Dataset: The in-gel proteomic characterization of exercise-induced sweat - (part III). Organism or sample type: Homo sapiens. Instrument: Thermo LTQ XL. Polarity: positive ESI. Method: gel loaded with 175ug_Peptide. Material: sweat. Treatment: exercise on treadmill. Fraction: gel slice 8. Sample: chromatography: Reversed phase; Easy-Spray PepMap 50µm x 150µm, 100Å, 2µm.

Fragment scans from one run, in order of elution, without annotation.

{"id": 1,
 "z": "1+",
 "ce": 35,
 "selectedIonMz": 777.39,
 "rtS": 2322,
 "masses": [447.37, 633.36, 640.73, 646.82, 655.03, 659.72, 662.87, 682.99, 683.88, 713.08, 716.48, 717.83, 722.71, 730.83, 732.07, 732.89, 733.55, 739.62, 740.89, 742.02, 744.79, 747.60, 757.08, 758.39, 759.25, 760.40, 762.86, 767.79],
 "heights": [89, 55, 98, 66, 117, 46, 167, 126, 93, 51, 45, 60, 49, 84, 67, 67, 105, 50, 170, 107, 142, 46, 126, 186, 999, 300, 44, 60]}

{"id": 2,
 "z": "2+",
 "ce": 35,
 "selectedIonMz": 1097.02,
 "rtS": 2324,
 "masses": [964.30, 974.71, 986.48, 987.68, 1002.83, 1036.25, 1050.90, 1052.04, 1053.12, 1054.82, 1059.96, 1060.99, 1062.20, 1065.26, 1066.17, 1067.31, 1068.48, 1074.38, 1076.54, 1077.34, 1078.46, 1079.53, 1080.48, 1189.45, 1207.69, 1208.72, 1229.59, 1339.49],
 "heights": [153, 117, 616, 116, 88, 87, 98, 146, 113, 106, 140, 209, 88, 160, 238, 157, 91, 111, 111, 153, 953, 999, 190, 111, 97, 86, 94, 104]}

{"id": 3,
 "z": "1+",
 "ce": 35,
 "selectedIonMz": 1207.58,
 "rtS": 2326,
 "masses": [795.07, 893.13, 959.59, 991.30, 1004.26, 1070.90, 1075.23, 1076.42, 1093.46, 1098.50, 1140.50, 1142.51, 1143.66, 1145.94, 1161.63, 1162.52, 1164.83, 1170.77, 1171.64, 1172.61, 1178.83, 1179.55, 1182.71, 1185.00, 1186.98, 1188.71, 1189.52, 1190.47],
 "heights": [24, 30, 21, 37, 31, 21, 86, 24, 38, 22, 38, 38, 25, 22, 27, 29, 30, 49, 168, 171, 30, 26, 40, 31, 30, 137, 999, 441]}

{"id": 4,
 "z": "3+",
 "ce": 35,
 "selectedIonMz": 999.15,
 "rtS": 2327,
 "masses": [927.11, 932.73, 933.48, 980.49, 981.47, 1257.35, 1349.97, 1398.44],
 "heights": [19, 999, 21, 12, 13, 16, 13, 91]}

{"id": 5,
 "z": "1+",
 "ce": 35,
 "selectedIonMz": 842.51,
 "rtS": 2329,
 "masses": [387.22, 438.20, 456.17, 485.41, 555.54, 569.22, 584.46, 641.11, 705.96, 720.09, 728.01, 747.92, 748.97, 778.79, 782.07, 782.97, 785.23, 794.05, 795.97, 797.02, 798.04, 805.59, 806.65, 822.01, 823.33, 824.10, 824.95, 825.63],
 "heights": [530, 102, 150, 73, 73, 100, 79, 62, 131, 127, 148, 111, 73, 57, 87, 60, 78, 60, 88, 113, 85, 110, 69, 158, 149, 999, 251, 271]}

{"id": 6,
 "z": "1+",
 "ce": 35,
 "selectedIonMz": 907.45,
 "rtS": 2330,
 "masses": [389.21, 488.22, 571.16, 575.39, 670.37, 688.36, 739.41, 770.83, 779.28, 784.55, 785.25, 792.68, 802.54, 812.95, 813.75, 842.74, 848.04, 853.89, 860.97, 862.59, 870.94, 871.73, 872.47, 876.52, 886.77, 888.43, 889.28, 890.49],
 "heights": [237, 207, 74, 70, 480, 125, 100, 176, 60, 143, 244, 195, 244, 74, 83, 59, 67, 66, 70, 104, 203, 93, 130, 83, 92, 265, 999, 440]}

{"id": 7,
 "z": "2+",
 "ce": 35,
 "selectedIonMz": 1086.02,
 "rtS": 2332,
 "masses": [826.43, 963.89, 964.64, 971.68, 973.84, 1000.79, 1014.36, 1024.20, 1033.04, 1040.16, 1041.15, 1043.34, 1045.95, 1049.83, 1055.69, 1058.52, 1059.49, 1063.49, 1064.94, 1066.30, 1067.59, 1068.57, 1069.54, 1071.31, 1189.66, 1190.72, 1207.56, 1694.63],
 "heights": [48, 173, 415, 119, 95, 53, 68, 56, 57, 75, 55, 57, 68, 110, 93, 54, 51, 77, 148, 85, 541, 999, 300, 62, 137, 79, 430, 61]}

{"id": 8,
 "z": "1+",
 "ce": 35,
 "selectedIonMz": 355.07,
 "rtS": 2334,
 "masses": [207.83, 226.21, 241.99, 245.13, 253.18, 260.96, 267.05, 269.06, 284.06, 284.89, 291.07, 292.14, 294.98, 299.11, 309.07, 310.06, 311.03, 312.01, 313.99, 318.99, 326.18, 327.08, 334.89, 336.26, 337.05, 338.11, 339.05, 354.94],
 "heights": [23, 16, 21, 15, 18, 19, 999, 17, 24, 127, 121, 17, 20, 20, 15, 29, 53, 33, 29, 30, 27, 90, 20, 95, 476, 32, 33, 36]}

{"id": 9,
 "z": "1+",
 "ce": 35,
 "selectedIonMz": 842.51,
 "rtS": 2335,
 "masses": [356.98, 387.34, 438.08, 456.20, 555.31, 569.24, 584.41, 705.99, 706.90, 719.98, 720.61, 725.48, 727.84, 728.91, 748.00, 749.23, 753.62, 780.70, 795.68, 798.31, 803.86, 805.80, 807.00, 822.15, 823.11, 823.88, 824.48, 825.40],
 "heights": [175, 932, 187, 507, 195, 225, 223, 271, 143, 221, 162, 148, 403, 137, 180, 182, 133, 156, 218, 156, 146, 337, 178, 337, 310, 964, 908, 999]}

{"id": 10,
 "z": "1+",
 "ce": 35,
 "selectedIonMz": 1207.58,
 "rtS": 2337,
 "masses": [743.35, 812.53, 978.52, 1022.14, 1026.65, 1046.48, 1059.69, 1075.59, 1076.53, 1084.48, 1099.66, 1124.92, 1157.46, 1158.98, 1162.81, 1164.95, 1168.54, 1170.28, 1171.32, 1172.64, 1179.79, 1180.72, 1184.99, 1186.20, 1188.10, 1189.49, 1190.57, 1191.80],
 "heights": [26, 23, 22, 25, 48, 22, 23, 38, 29, 32, 29, 23, 23, 34, 25, 33, 31, 50, 65, 120, 50, 24, 30, 22, 30, 999, 346, 22]}

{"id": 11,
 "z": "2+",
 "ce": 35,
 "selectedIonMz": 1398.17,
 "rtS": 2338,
 "masses": [853.47, 1000.64, 1058.22, 1106.41, 1107.29, 1115.91, 1166.66, 1167.61, 1180.31, 1236.75, 1269.17, 1281.65, 1284.57, 1287.07, 1316.12, 1370.93, 1380.36, 1381.06, 1611.86, 1629.64, 1630.60, 1728.93, 1812.86, 1829.75, 1830.72, 1831.44, 1943.03, 1943.88],
 "heights": [229, 207, 324, 281, 205, 999, 731, 214, 240, 366, 160, 204, 162, 188, 341, 215, 950, 635, 159, 453, 156, 268, 178, 504, 370, 156, 356, 298]}

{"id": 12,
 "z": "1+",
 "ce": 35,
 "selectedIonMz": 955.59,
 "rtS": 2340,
 "masses": [387.33, 554.79, 569.29, 668.21, 669.46, 682.19, 771.50, 818.95, 833.10, 840.46, 841.24, 842.06, 861.01, 866.68, 908.93, 911.50, 912.63, 919.18, 920.10, 920.76, 926.58, 928.47, 933.92, 934.97, 936.84, 937.61, 938.56, 939.55],
 "heights": [899, 181, 292, 151, 122, 130, 117, 132, 202, 198, 194, 139, 310, 131, 421, 268, 118, 360, 158, 125, 190, 254, 152, 225, 759, 999, 448, 154]}

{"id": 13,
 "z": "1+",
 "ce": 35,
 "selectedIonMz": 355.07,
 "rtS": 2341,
 "masses": [161.01, 207.96, 227.05, 253.11, 256.50, 261.01, 266.92, 268.89, 279.13, 283.01, 284.96, 290.98, 295.19, 309.18, 310.03, 311.08, 312.10, 313.08, 313.97, 318.98, 326.44, 327.23, 334.94, 336.25, 337.05, 337.99, 339.15, 354.92],
 "heights": [17, 16, 22, 16, 14, 15, 999, 17, 13, 20, 148, 123, 14, 32, 15, 58, 21, 15, 24, 46, 45, 76, 15, 92, 406, 41, 34, 55]}

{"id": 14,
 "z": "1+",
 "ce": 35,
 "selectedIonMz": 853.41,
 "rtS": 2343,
 "masses": [526.38, 571.46, 623.28, 641.22, 716.86, 720.51, 730.43, 731.11, 738.41, 739.06, 739.99, 758.79, 793.72, 798.93, 806.69, 808.50, 809.66, 814.64, 815.84, 816.87, 817.60, 824.20, 825.56, 830.36, 833.01, 834.07, 835.03, 836.15],
 "heights": [68, 77, 91, 282, 181, 82, 108, 106, 92, 258, 114, 80, 116, 64, 85, 74, 89, 66, 84, 175, 130, 65, 63, 77, 117, 96, 999, 395]}

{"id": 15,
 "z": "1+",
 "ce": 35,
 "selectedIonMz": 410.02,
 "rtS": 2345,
 "masses": [178.13, 184.09, 186.06, 200.00, 232.00, 264.04, 264.99, 266.05, 296.07, 316.09, 349.40, 350.02, 351.07, 364.25, 365.14, 366.01, 366.91, 369.03, 373.25, 374.91, 381.21, 382.20, 389.30, 390.22, 391.13, 392.06, 393.14, 409.93],
 "heights": [65, 120, 130, 158, 596, 130, 218, 645, 66, 73, 132, 301, 65, 70, 133, 209, 166, 134, 73, 68, 93, 130, 65, 103, 823, 999, 258, 110]}

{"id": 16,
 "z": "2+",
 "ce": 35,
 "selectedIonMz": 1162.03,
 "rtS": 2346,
 "masses": [477.06, 946.41, 947.50, 964.44, 1045.32, 1047.60, 1077.66, 1080.84, 1098.01, 1112.98, 1124.54, 1130.91, 1141.15, 1143.97, 1144.66, 1145.67, 1246.51, 1278.56, 1324.32, 1341.07, 1341.71, 1342.59, 1349.40, 1359.47, 1360.41, 1747.79, 1828.73, 1846.69],
 "heights": [32, 71, 54, 876, 46, 45, 25, 32, 29, 27, 38, 39, 27, 270, 115, 44, 53, 41, 48, 74, 179, 166, 28, 999, 32, 36, 26, 118]}

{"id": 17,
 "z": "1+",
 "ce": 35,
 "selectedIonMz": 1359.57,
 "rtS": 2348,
 "masses": [477.91, 480.34, 577.13, 689.21, 707.42, 900.23, 932.44, 999.63, 1056.80, 1174.14, 1185.61, 1203.61, 1227.41, 1257.90, 1262.73, 1297.86, 1299.72, 1315.93, 1317.70, 1323.48, 1324.44, 1325.42, 1331.06, 1331.83, 1340.40, 1341.02, 1341.63, 1342.68],
 "heights": [42, 78, 41, 34, 106, 43, 39, 46, 39, 36, 92, 52, 56, 36, 49, 74, 78, 37, 34, 153, 134, 43, 35, 46, 135, 73, 999, 379]}

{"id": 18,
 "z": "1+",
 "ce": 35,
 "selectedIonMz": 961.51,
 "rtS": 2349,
 "masses": [345.08, 373.25, 413.28, 458.26, 504.43, 526.10, 541.96, 554.32, 569.87, 571.09, 572.15, 589.25, 617.38, 639.29, 657.19, 667.23, 684.66, 685.29, 701.92, 702.53, 798.25, 815.70, 846.47, 939.69, 940.80, 942.94, 943.84, 944.74],
 "heights": [245, 201, 222, 255, 180, 300, 164, 307, 224, 359, 420, 398, 583, 217, 308, 481, 334, 653, 325, 594, 587, 273, 999, 313, 355, 431, 640, 612]}

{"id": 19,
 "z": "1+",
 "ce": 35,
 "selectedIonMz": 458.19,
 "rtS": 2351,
 "masses": [229.00, 230.03, 232.72, 326.25, 336.95, 342.48, 343.18, 344.31, 345.11, 354.27, 363.93, 371.19, 373.16, 395.13, 400.09, 412.12, 413.32, 414.22, 415.08, 416.91, 422.02, 423.18, 429.55, 430.17, 438.00, 439.35, 440.13, 441.08],
 "heights": [123, 155, 56, 68, 52, 83, 85, 109, 594, 46, 52, 61, 42, 87, 47, 106, 240, 127, 351, 73, 135, 243, 102, 648, 69, 277, 999, 514]}

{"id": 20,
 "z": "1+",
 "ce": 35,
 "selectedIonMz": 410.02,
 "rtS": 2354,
 "masses": [178.06, 184.01, 185.93, 200.04, 232.04, 263.12, 263.99, 264.97, 265.98, 324.09, 337.89, 349.17, 350.11, 351.10, 363.99, 365.08, 366.03, 367.04, 368.97, 372.03, 373.10, 373.77, 381.21, 382.32, 389.08, 390.98, 392.00, 393.03],
 "heights": [96, 67, 140, 166, 518, 63, 166, 197, 650, 45, 49, 87, 316, 83, 48, 122, 157, 81, 120, 45, 46, 97, 125, 87, 96, 658, 999, 276]}

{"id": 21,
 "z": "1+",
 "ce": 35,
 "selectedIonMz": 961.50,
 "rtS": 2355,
 "masses": [458.28, 504.39, 525.90, 571.36, 572.23, 589.23, 617.50, 657.29, 667.42, 683.75, 684.67, 685.30, 702.36, 770.25, 798.29, 838.98, 846.70, 924.80, 926.03, 930.27, 934.25, 939.41, 940.60, 942.41, 943.26, 944.43, 946.41, 948.82],
 "heights": [143, 271, 177, 274, 223, 320, 379, 267, 381, 174, 314, 544, 999, 180, 433, 214, 808, 338, 233, 166, 160, 147, 279, 326, 777, 743, 339, 191]}

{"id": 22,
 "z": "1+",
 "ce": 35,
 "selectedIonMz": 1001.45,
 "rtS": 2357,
 "masses": [553.25, 656.48, 665.42, 682.47, 683.45, 700.40, 922.45, 933.76, 934.40, 957.56, 965.40, 966.70, 967.53, 982.58, 983.58, 984.51],
 "heights": [13, 21, 14, 27, 56, 999, 27, 88, 28, 28, 10, 16, 29, 13, 81, 134]}

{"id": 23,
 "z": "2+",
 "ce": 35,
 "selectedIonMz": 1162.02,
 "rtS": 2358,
 "masses": [943.70, 964.27, 1025.82, 1033.04, 1034.64, 1035.91, 1046.35, 1057.25, 1058.04, 1072.98, 1081.47, 1091.00, 1093.76, 1099.41, 1101.65, 1116.27, 1117.55, 1125.67, 1126.74, 1128.50, 1129.81, 1130.94, 1138.29, 1139.51, 1141.46, 1143.43, 1144.46, 1365.93],
 "heights": [74, 77, 84, 114, 83, 69, 100, 63, 61, 59, 119, 65, 71, 91, 95, 144, 114, 162, 63, 78, 97, 63, 63, 92, 85, 999, 508, 71]}

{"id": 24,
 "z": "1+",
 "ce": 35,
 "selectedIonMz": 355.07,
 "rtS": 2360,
 "masses": [227.07, 232.90, 250.93, 253.16, 266.99, 269.13, 270.18, 283.11, 284.39, 285.13, 290.94, 292.00, 295.05, 309.03, 310.29, 311.07, 312.07, 313.93, 319.12, 325.02, 326.34, 327.13, 334.99, 336.28, 337.06, 338.16, 339.14, 354.84],
 "heights": [18, 31, 18, 20, 999, 23, 16, 24, 66, 99, 120, 17, 17, 43, 42, 80, 23, 20, 23, 19, 36, 91, 26, 100, 526, 120, 41, 59]}

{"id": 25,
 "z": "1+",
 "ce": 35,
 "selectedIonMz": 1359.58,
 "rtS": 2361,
 "masses": [414.31, 478.58, 535.63, 635.45, 645.32, 689.54, 880.53, 947.09, 1034.22, 1046.41, 1087.75, 1098.62, 1185.58, 1202.44, 1222.88, 1227.49, 1272.40, 1286.82, 1299.67, 1314.49, 1315.55, 1322.51, 1323.51, 1324.62, 1331.79, 1340.52, 1341.59, 1342.51],
 "heights": [60, 46, 50, 49, 58, 48, 47, 78, 88, 77, 50, 72, 185, 48, 52, 84, 45, 46, 59, 117, 53, 130, 189, 325, 54, 183, 999, 416]}

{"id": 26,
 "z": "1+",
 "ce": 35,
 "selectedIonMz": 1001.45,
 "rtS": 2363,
 "masses": [553.33, 656.44, 682.29, 683.38, 700.45, 798.47, 922.49, 933.90, 939.51, 957.55, 965.40, 966.47, 967.54, 982.49, 983.43, 984.45],
 "heights": [10, 25, 21, 66, 999, 10, 28, 103, 11, 37, 11, 17, 34, 14, 68, 145]}

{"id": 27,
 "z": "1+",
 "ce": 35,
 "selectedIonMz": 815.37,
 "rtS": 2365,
 "masses": [373.22, 513.34, 536.32, 553.35, 656.41, 682.54, 683.47, 700.39, 736.41, 753.49, 754.48, 771.52, 780.31, 781.37, 796.15, 797.35, 798.41],
 "heights": [13, 11, 20, 23, 23, 33, 49, 999, 18, 12, 16, 49, 14, 16, 14, 125, 181]}

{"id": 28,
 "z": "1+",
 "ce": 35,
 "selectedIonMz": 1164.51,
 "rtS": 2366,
 "masses": [465.35, 536.35, 553.32, 612.18, 638.46, 656.48, 665.36, 682.44, 683.45, 700.35, 775.24, 780.64, 798.50, 815.49, 858.29, 964.49, 965.44, 966.50, 1102.53, 1118.42, 1119.51, 1120.51, 1128.06, 1129.49, 1130.48, 1145.75, 1146.66, 1147.62],
 "heights": [17, 17, 17, 14, 12, 39, 18, 43, 75, 999, 17, 11, 22, 53, 14, 12, 12, 11, 32, 13, 12, 125, 15, 57, 43, 73, 229, 321]}

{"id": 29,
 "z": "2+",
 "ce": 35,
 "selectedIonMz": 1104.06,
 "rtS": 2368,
 "masses": [933.48, 940.68, 945.68, 965.68, 974.43, 981.45, 983.34, 989.22, 990.24, 997.94, 1030.37, 1031.16, 1033.83, 1038.29, 1039.36, 1045.91, 1046.92, 1047.96, 1054.89, 1063.66, 1064.78, 1073.34, 1077.96, 1081.44, 1082.22, 1086.53, 1087.28, 1090.43],
 "heights": [164, 177, 99, 121, 190, 105, 120, 178, 211, 146, 181, 105, 112, 196, 454, 160, 214, 678, 415, 111, 108, 159, 141, 303, 226, 718, 999, 400]}

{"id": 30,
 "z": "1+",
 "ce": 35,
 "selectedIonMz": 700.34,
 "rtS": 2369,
 "masses": [373.25, 387.30, 553.36, 565.19, 570.57, 571.37, 605.81, 606.84, 622.44, 638.41, 639.47, 647.53, 648.43, 656.34, 661.86, 664.14, 665.31, 666.35, 668.81, 670.72, 677.70, 678.40, 679.96, 680.91, 682.12, 683.35, 690.03, 691.18],
 "heights": [105, 71, 50, 79, 76, 69, 76, 50, 56, 99, 63, 58, 58, 292, 64, 99, 189, 141, 53, 112, 95, 154, 65, 51, 823, 999, 75, 91]}

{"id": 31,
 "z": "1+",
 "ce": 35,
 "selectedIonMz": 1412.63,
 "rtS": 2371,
 "masses": [656.55, 667.21, 682.39, 683.48, 695.48, 700.44, 798.05, 815.52, 842.36, 977.27, 1005.43, 1164.55, 1331.39, 1333.83, 1350.55, 1351.15, 1351.80, 1360.57, 1367.46, 1368.59, 1370.59, 1376.56, 1377.54, 1387.92, 1389.88, 1393.40, 1394.61, 1395.70],
 "heights": [94, 27, 48, 83, 25, 992, 33, 38, 70, 27, 36, 44, 32, 46, 68, 50, 31, 28, 48, 999, 39, 29, 31, 29, 32, 85, 553, 390]}

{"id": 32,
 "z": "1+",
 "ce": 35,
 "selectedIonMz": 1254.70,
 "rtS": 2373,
 "masses": [439.31, 507.33, 552.26, 586.36, 601.53, 620.22, 636.11, 654.40, 699.35, 721.51, 722.40, 730.65, 733.45, 749.39, 767.28, 834.51, 835.46, 844.42, 861.81, 862.45, 865.51, 880.35, 1008.40, 1079.54, 1089.60, 1107.61, 1125.86, 1236.65],
 "heights": [16, 17, 22, 22, 16, 22, 45, 24, 56, 21, 32, 18, 21, 153, 114, 18, 20, 19, 18, 168, 26, 127, 90, 25, 240, 999, 17, 90]}

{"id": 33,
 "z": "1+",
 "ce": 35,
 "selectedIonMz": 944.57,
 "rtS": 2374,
 "masses": [344.15, 375.16, 421.48, 429.19, 439.15, 454.32, 456.70, 457.33, 488.30, 534.25, 542.32, 552.37, 555.53, 570.26, 601.37, 697.78, 698.48, 712.42, 730.55, 761.41, 769.35, 779.53, 797.49, 908.62, 922.26, 923.50, 925.75, 926.57],
 "heights": [35, 55, 14, 26, 92, 16, 24, 103, 30, 19, 40, 160, 25, 198, 30, 15, 98, 15, 17, 16, 25, 268, 999, 17, 14, 44, 57, 99]}

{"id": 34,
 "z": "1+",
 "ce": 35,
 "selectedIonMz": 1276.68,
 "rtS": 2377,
 "masses": [623.46, 648.42, 676.50, 865.60, 874.63, 919.70, 948.61, 966.63, 986.61, 1014.59, 1030.02, 1030.72, 1048.57, 1057.87, 1083.67, 1085.80, 1101.68, 1103.72, 1111.59, 1129.64, 1147.23, 1147.86, 1214.71, 1232.12, 1232.77, 1240.39, 1258.03, 1258.72],
 "heights": [272, 42, 147, 60, 51, 46, 36, 81, 52, 46, 152, 540, 43, 56, 52, 58, 999, 50, 213, 410, 120, 591, 90, 85, 468, 35, 163, 566]}

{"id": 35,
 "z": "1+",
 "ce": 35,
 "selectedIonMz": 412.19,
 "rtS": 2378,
 "masses": [136.14, 187.08, 221.12, 226.10, 232.12, 234.01, 248.97, 265.11, 268.00, 277.08, 283.20, 298.32, 299.17, 311.06, 339.98, 351.79, 365.16, 366.28, 367.06, 368.07, 369.05, 376.06, 383.43, 384.28, 392.01, 393.34, 394.11, 395.01],
 "heights": [127, 24, 80, 28, 24, 26, 224, 984, 34, 999, 61, 31, 125, 147, 24, 45, 33, 92, 160, 111, 70, 46, 42, 148, 23, 156, 317, 134]}

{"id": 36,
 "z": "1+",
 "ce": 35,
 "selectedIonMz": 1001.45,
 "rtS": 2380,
 "masses": [656.52, 665.47, 666.49, 682.61, 683.46, 700.41, 866.15, 922.47, 933.32, 934.00, 939.51, 949.15, 956.61, 957.57, 964.56, 965.53, 966.51, 967.56, 969.17, 982.81, 983.71, 984.56],
 "heights": [29, 13, 12, 31, 55, 999, 14, 31, 41, 150, 13, 13, 17, 28, 10, 15, 13, 34, 44, 74, 82, 139]}

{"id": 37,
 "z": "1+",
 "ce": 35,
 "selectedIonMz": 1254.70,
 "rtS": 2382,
 "masses": [488.22, 552.11, 586.21, 618.11, 620.23, 636.28, 699.38, 721.33, 722.38, 731.39, 733.39, 749.42, 767.21, 817.13, 835.35, 844.36, 852.45, 861.85, 862.45, 880.39, 1008.49, 1079.24, 1089.64, 1107.61, 1189.72, 1190.72, 1236.07, 1236.78],
 "heights": [26, 25, 48, 19, 28, 60, 38, 19, 36, 36, 24, 151, 99, 21, 32, 21, 18, 26, 182, 119, 98, 22, 245, 999, 31, 23, 62, 80]}

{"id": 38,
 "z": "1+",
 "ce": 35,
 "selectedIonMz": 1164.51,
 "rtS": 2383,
 "masses": [465.22, 583.49, 656.43, 665.40, 682.33, 683.37, 700.41, 747.19, 775.37, 798.27, 815.51, 965.61, 966.46, 1030.57, 1102.61, 1119.32, 1120.60, 1127.42, 1128.45, 1129.55, 1130.57, 1133.60, 1135.40, 1137.21, 1141.94, 1145.42, 1146.45, 1147.59],
 "heights": [31, 28, 27, 22, 32, 69, 999, 19, 19, 25, 47, 32, 14, 22, 21, 46, 129, 58, 25, 64, 27, 15, 21, 19, 15, 242, 335, 361]}

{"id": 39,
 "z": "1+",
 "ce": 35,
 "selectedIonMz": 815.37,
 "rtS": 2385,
 "masses": [373.22, 513.38, 656.43, 683.38, 693.22, 700.41, 701.19, 736.32, 754.53, 755.74, 769.04, 771.31, 777.10, 778.01, 778.95, 783.88, 784.88, 792.18, 793.15, 794.03, 795.06, 796.06, 797.15, 798.33, 799.54, 800.27, 804.73, 805.58],
 "heights": [18, 31, 22, 45, 21, 999, 26, 28, 29, 21, 21, 51, 18, 18, 39, 28, 31, 21, 79, 27, 26, 43, 213, 204, 45, 50, 41, 42]}

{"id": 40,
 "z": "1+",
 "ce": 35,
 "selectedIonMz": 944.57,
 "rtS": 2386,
 "masses": [344.07, 375.35, 439.12, 457.20, 542.37, 552.29, 570.24, 669.05, 698.25, 730.32, 779.50, 797.50, 807.80, 821.98, 829.78, 850.16, 880.47, 887.20, 897.87, 908.08, 912.12, 922.20, 923.63, 925.57, 926.27, 926.99, 929.74, 932.39],
 "heights": [38, 55, 77, 110, 55, 146, 185, 34, 98, 33, 235, 999, 49, 52, 71, 32, 43, 43, 47, 36, 32, 38, 184, 55, 244, 39, 33, 61]}

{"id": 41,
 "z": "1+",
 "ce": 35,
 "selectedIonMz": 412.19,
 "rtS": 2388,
 "masses": [136.05, 186.39, 221.21, 248.10, 249.05, 265.07, 266.98, 277.12, 283.19, 299.16, 311.17, 351.16, 365.17, 366.07, 367.15, 368.17, 368.95, 371.03, 375.96, 377.03, 383.00, 384.21, 392.03, 393.23, 394.05, 394.99, 403.06, 411.91],
 "heights": [135, 43, 115, 59, 358, 904, 38, 999, 62, 187, 190, 49, 38, 68, 402, 166, 166, 67, 68, 49, 80, 292, 56, 175, 708, 192, 38, 67]}

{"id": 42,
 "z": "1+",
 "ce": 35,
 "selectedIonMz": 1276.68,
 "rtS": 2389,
 "masses": [623.47, 648.49, 676.47, 865.59, 874.57, 919.49, 920.61, 966.49, 1014.67, 1029.91, 1030.76, 1039.68, 1101.05, 1101.78, 1103.82, 1111.67, 1129.54, 1147.69, 1214.74, 1218.04, 1230.99, 1232.59, 1239.84, 1240.71, 1241.81, 1257.57, 1258.74, 1259.82],
 "heights": [207, 62, 146, 105, 97, 56, 50, 94, 54, 93, 693, 47, 79, 999, 58, 154, 382, 822, 132, 45, 49, 390, 53, 100, 62, 159, 845, 54]}

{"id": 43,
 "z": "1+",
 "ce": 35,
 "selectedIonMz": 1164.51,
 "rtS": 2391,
 "masses": [465.21, 656.34, 682.44, 683.45, 700.41, 775.15, 798.28, 815.51, 964.18, 1048.84, 1077.21, 1100.49, 1102.49, 1103.61, 1104.40, 1111.74, 1120.00, 1120.66, 1128.58, 1129.54, 1130.58, 1132.95, 1136.03, 1136.91, 1143.49, 1145.67, 1146.55, 1147.65],
 "heights": [16, 34, 60, 71, 999, 34, 22, 52, 25, 21, 17, 18, 27, 18, 17, 21, 52, 114, 32, 60, 25, 19, 17, 27, 18, 139, 238, 358]}

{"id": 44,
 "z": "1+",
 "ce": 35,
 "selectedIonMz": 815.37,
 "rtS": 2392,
 "masses": [373.31, 513.43, 536.35, 553.29, 682.38, 683.40, 700.47, 701.37, 721.15, 736.25, 751.02, 753.45, 768.28, 771.39, 778.99, 781.49, 783.24, 784.24, 786.43, 792.90, 794.99, 796.16, 796.77, 797.47, 798.44, 799.77, 800.64, 804.85],
 "heights": [17, 47, 23, 17, 31, 44, 999, 17, 18, 25, 17, 21, 19, 70, 40, 27, 19, 19, 23, 57, 28, 29, 102, 204, 174, 23, 20, 33]}

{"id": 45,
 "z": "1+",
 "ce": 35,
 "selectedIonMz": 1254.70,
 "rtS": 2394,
 "masses": [488.41, 586.08, 601.50, 620.37, 636.23, 699.39, 722.42, 731.07, 749.26, 767.28, 835.49, 852.35, 862.44, 880.40, 1008.46, 1071.64, 1079.55, 1089.63, 1107.75, 1168.71, 1185.48, 1189.42, 1204.06, 1217.96, 1223.85, 1235.69, 1236.73, 1237.67],
 "heights": [26, 28, 42, 39, 36, 58, 34, 49, 192, 143, 27, 53, 200, 107, 79, 27, 33, 293, 999, 27, 40, 71, 46, 34, 37, 57, 124, 40]}

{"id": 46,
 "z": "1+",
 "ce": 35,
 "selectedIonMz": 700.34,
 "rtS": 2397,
 "masses": [283.11, 310.73, 373.30, 387.26, 390.17, 564.07, 565.14, 571.37, 585.95, 606.02, 607.00, 638.44, 639.91, 647.82, 654.53, 655.65, 656.40, 663.54, 664.22, 665.35, 666.35, 677.64, 678.64, 680.05, 681.67, 682.40, 683.38, 691.06],
 "heights": [71, 75, 103, 100, 68, 90, 100, 88, 128, 126, 117, 139, 93, 85, 72, 73, 271, 82, 149, 234, 131, 86, 77, 147, 646, 651, 999, 110]}

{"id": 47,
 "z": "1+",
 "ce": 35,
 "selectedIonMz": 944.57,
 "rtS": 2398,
 "masses": [344.29, 375.31, 438.95, 457.26, 488.28, 542.37, 552.32, 555.32, 570.26, 698.49, 779.60, 797.44, 807.92, 821.80, 830.07, 880.33, 900.03, 904.18, 905.68, 908.29, 912.56, 922.02, 923.52, 926.00, 926.81, 927.66, 929.42, 932.74],
 "heights": [36, 69, 69, 100, 67, 39, 188, 50, 166, 105, 304, 999, 63, 63, 75, 48, 51, 37, 39, 56, 39, 45, 230, 243, 171, 43, 37, 62]}

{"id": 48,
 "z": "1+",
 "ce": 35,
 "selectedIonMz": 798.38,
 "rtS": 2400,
 "masses": [343.36, 570.33, 571.43, 597.36, 651.41, 652.44, 661.96, 669.37, 675.96, 682.63, 683.74, 700.56, 704.05, 738.45, 751.90, 753.54, 761.44, 762.32, 763.21, 767.03, 770.48, 775.49, 777.25, 778.08, 779.68, 780.64, 781.57, 787.97],
 "heights": [34, 39, 47, 37, 43, 40, 56, 999, 33, 35, 92, 46, 57, 49, 52, 62, 70, 75, 33, 38, 303, 37, 36, 53, 494, 305, 148, 35]}

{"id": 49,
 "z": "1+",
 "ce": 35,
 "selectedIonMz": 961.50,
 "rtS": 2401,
 "masses": [441.17, 504.43, 569.87, 571.30, 572.25, 589.15, 617.40, 657.16, 667.36, 684.01, 685.21, 702.29, 798.25, 815.26, 824.91, 838.93, 846.10, 846.97, 867.36, 906.35, 908.00, 916.70, 924.94, 928.71, 942.16, 942.79, 943.58, 944.47],
 "heights": [254, 231, 212, 296, 284, 218, 428, 208, 240, 237, 946, 741, 422, 275, 219, 200, 365, 634, 258, 211, 273, 204, 396, 300, 348, 999, 873, 484]}

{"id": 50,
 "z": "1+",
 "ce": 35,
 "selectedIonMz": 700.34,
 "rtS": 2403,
 "masses": [356.20, 373.25, 387.33, 508.31, 553.32, 563.84, 565.08, 585.90, 605.90, 606.89, 638.29, 639.53, 640.73, 641.96, 654.22, 655.49, 656.44, 661.88, 663.51, 664.13, 665.19, 666.27, 670.75, 679.81, 682.11, 683.47, 690.03, 691.18],
 "heights": [53, 62, 66, 48, 48, 60, 76, 117, 88, 62, 67, 57, 85, 50, 86, 85, 344, 62, 58, 120, 204, 51, 50, 164, 999, 613, 73, 63]}

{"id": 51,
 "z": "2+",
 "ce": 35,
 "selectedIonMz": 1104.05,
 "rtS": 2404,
 "masses": [817.87, 875.97, 969.44, 974.61, 988.87, 990.01, 990.98, 1011.64, 1030.44, 1031.29, 1032.35, 1033.50, 1038.77, 1039.45, 1040.29, 1046.31, 1047.76, 1054.73, 1059.72, 1060.48, 1077.91, 1081.86, 1085.13, 1086.25, 1087.32, 1088.35, 1090.44, 1142.54],
 "heights": [139, 126, 115, 120, 201, 134, 119, 147, 187, 165, 149, 115, 163, 228, 241, 202, 684, 168, 124, 125, 149, 434, 237, 999, 708, 155, 298, 185]}
